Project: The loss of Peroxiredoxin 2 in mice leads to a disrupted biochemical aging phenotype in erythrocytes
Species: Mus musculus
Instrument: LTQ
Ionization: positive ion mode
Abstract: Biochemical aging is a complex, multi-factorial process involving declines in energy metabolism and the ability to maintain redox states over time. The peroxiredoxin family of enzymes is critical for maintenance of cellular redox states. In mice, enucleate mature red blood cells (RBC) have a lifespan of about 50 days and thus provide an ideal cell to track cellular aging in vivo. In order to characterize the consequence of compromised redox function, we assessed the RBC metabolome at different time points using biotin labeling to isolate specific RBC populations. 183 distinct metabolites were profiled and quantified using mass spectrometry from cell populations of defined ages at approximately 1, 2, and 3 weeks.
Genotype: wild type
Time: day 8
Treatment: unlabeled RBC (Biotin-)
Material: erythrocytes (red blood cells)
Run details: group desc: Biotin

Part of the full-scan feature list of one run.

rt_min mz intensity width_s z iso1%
2.58 411.1 9.9e3 7 - -
2.58 329.0 7.8e3 2 - -
2.58 345.9 7.8e3 4 - -
2.59 142.2 8.4e3 65 - -
2.60 192.1 3.1e4 3 - -
2.60 441.6 1.0e4 3 - -
2.60 372.2 9.8e3 2 - -
2.60 113.2 8.8e3 6 - -
2.60 99.5 7.9e3 8 - -
2.61 300.0 1.9e4 2 - -
2.61 375.0 1.6e4 1 - -
2.61 374.2 8.8e3 2 - -
2.61 376.0 8.6e3 4 - -
2.61 401.0 8.4e3 3 - -
2.62 245.0 6.3e4 3 - -
2.62 315.9 5.5e4 3 1 25
2.62 422.1 3.5e4 3 - -
2.62 618.7 1.4e4 3 - -
2.62 140.2 1.4e4 4 - -
2.62 438.1 1.3e4 3 - -
2.62 433.1 1.3e4 3 - -
2.62 332.4 1.2e4 2 - -
2.62 620.1 1.1e4 3 1 33
2.62 425.9 1.0e4 2 - -
2.62 604.0 1.0e4 2 - -
2.62 336.6 9.7e3 3 - -
2.62 597.9 9.7e3 2 - -
2.62 650.0 9.5e3 3 - -
2.62 609.8 8.8e3 3 - -
2.63 606.9 6.5e4 2 1 42
2.63 605.8 6.4e4 2 - -
2.63 591.0 3.8e4 2 1 50
2.63 574.0 3.8e4 3 1 48
2.63 609.0 3.1e4 2 1 18
2.63 382.3 3.1e4 3 - -
2.63 614.7 3.1e4 2 - -
2.63 453.5 3.0e4 2 - -
2.63 406.4 2.9e4 3 1 37
2.63 318.9 2.4e4 3 1 27
2.63 381.0 1.5e4 3 - -
2.63 596.8 1.5e4 3 - -
2.63 628.1 1.3e4 3 1 27
2.63 303.0 9.1e3 9 - -
2.63 434.0 7.7e3 3 - -
2.63 623.1 6.7e4 2 1 53
2.63 457.2 6.5e4 3 1 49
2.63 574.5 4.5e4 3 - -
2.63 244.2 4.4e4 3 - -
2.63 622.2 3.2e4 3 - -
2.63 216.1 2.8e4 6 - -
2.63 302.0 2.6e4 3 - -
2.63 431.1 2.2e4 2 1 21
2.63 315.0 2.0e4 3 - -
2.63 383.3 1.9e4 3 - -
2.63 423.1 1.6e4 3 - -
2.63 568.6 1.5e4 4 - -
2.63 452.3 1.4e4 2 1 48
2.63 435.2 1.2e4 3 1 23
2.63 425.1 1.1e4 4 - -
2.63 428.1 9.6e3 3 - -
2.63 438.8 9.5e3 2 1 37
2.63 413.1 9.2e3 3 1 37
2.63 424.0 8.5e3 5 - -
2.63 612.3 8.2e3 4 - -
2.63 470.1 7.9e3 3 1 32
2.64 223.0 3.8e4 30 - -
2.64 183.1 2.6e4 21 - -
2.64 300.2 1.7e4 2 - -
2.64 287.0 1.6e4 4 - -
2.64 442.5 9.2e3 5 - -
2.64 406.0 8.7e3 4 - -
2.64 328.3 8.0e3 6 - -
2.64 305.0 7.6e3 6 - -
2.65 250.1 1.0e4 5 - -
2.65 298.2 9.7e3 8 - -
2.65 420.0 8.0e3 2 - -
2.66 411.8 1.0e4 6 - -
2.66 162.1 2.2e4 6 - -
2.66 273.1 9.2e3 18 - -
2.67 268.1 2.7e4 3 - -
2.67 269.1 1.2e4 6 - -
2.68 121.1 5.4e4 5 - -
2.68 172.2 2.7e4 6 - -
2.68 177.0 1.9e4 6 - -
2.68 251.1 1.7e4 6 - -
2.68 191.1 1.5e4 6 - -
2.68 214.1 1.4e4 5 - -
2.68 267.2 1.1e4 4 - -
2.68 323.3 1.0e4 5 - -
2.68 236.0 1.0e4 6 - -
2.68 295.2 2.1e4 6 - -
2.68 161.0 1.8e4 6 - -
2.68 394.4 1.5e4 6 - -
2.68 211.1 1.4e4 6 - -
2.68 713.3 9.0e3 2 1 40
2.69 190.1 2.1e4 6 - -
2.69 258.0 1.8e4 3 - -
2.69 363.1 1.7e4 2 1 27
2.71 372.1 3.0e4 2 1 19
2.71 254.1 1.0e4 6 - -
